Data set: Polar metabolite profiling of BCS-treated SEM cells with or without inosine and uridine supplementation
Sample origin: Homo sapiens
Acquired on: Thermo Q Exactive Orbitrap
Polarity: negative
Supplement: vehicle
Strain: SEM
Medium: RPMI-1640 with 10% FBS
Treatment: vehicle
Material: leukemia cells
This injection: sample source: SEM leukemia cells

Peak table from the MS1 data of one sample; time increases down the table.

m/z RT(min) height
457.995 10.11 5.6e5
261.025 10.11 4.1e5
422.797 10.11 3.3e5
311.062 10.11 3.1e5
101.005 10.11 2.1e5
99.007 10.11 1.8e5
647.005 10.13 1.2e6
438.982 10.13 1.1e6
89.006 10.13 2.1e5
105.509 10.13 1.0e5
89.024 10.15 1.6e6
134.990 10.15 1.5e6
279.052 10.15 1.0e6
282.020 10.15 6.4e5
152.990 10.15 5.2e5
135.020 10.15 4.8e5
105.758 10.15 4.4e5
88.986 10.15 3.0e5
228.984 10.15 2.8e5
206.936 10.15 2.7e5
207.093 10.15 2.2e5
218.024 10.15 2.0e5
170.011 10.15 1.5e5
81.778 10.15 1.1e5
209.019 10.17 1.6e6
307.047 10.17 1.2e6
136.037 10.17 6.1e5
71.014 10.17 5.2e5
424.055 10.17 5.0e5
423.259 10.17 3.9e5
135.013 10.17 3.3e5
207.001 10.17 3.1e5
78.959 10.17 2.8e5
138.039 10.17 2.1e5
101.003 10.17 2.0e5
713.504 10.17 1.7e5
86.001 10.17 1.4e5
533.205 10.17 1.3e5
737.981 10.19 5.5e5
155.000 10.19 5.3e5
195.052 10.19 3.6e5
135.017 10.19 2.7e5
439.984 10.19 2.4e5
289.115 10.19 2.1e5
290.007 10.19 2.1e5
135.052 10.19 1.7e5
422.998 10.21 1.0e6
264.474 10.21 5.8e5
134.049 10.21 5.8e5
422.790 10.21 4.1e5
545.968 10.21 2.7e5
166.016 10.21 2.3e5
439.054 10.21 1.7e5
427.028 10.21 1.5e5
281.464 10.21 1.4e5
135.074 10.23 1.4e6
381.068 10.23 3.5e5
278.056 10.23 3.4e5
483.043 10.23 3.3e5
392.903 10.23 3.1e5
367.987 10.23 2.7e5
379.088 10.23 2.6e5
129.018 10.23 1.7e5
101.025 10.25 6.2e5
306.051 10.25 2.5e5
587.979 10.25 2.3e5
210.023 10.25 1.7e5
362.052 10.25 1.4e5
280.056 10.25 1.1e5
426.021 10.27 1.3e6
112.989 10.27 8.0e5
190.037 10.27 1.9e5
205.160 10.27 1.2e5
84.009 10.27 1.0e5
128.037 10.29 1.2e6
379.067 10.29 7.2e5
78.959 10.29 3.5e5
267.035 10.29 3.4e5
135.043 10.29 3.3e5
757.967 10.29 2.2e5
422.966 10.29 2.2e5
243.015 10.29 2.0e5
152.037 10.29 1.6e5
291.035 10.29 1.3e5
176.021 10.29 1.2e5
135.041 10.31 7.1e5
367.486 10.31 6.1e5
310.988 10.31 2.8e5
189.022 10.31 2.7e5
422.975 10.31 2.2e5
493.063 10.31 1.1e5
351.021 10.31 1.0e5
322.980 10.31 9.3e4
380.036 10.33 1.2e6
309.046 10.33 1.0e6
175.036 10.33 8.4e5
402.995 10.33 4.8e5
305.051 10.33 2.1e5
174.042 10.33 9.5e4
516.973 10.35 2.0e5
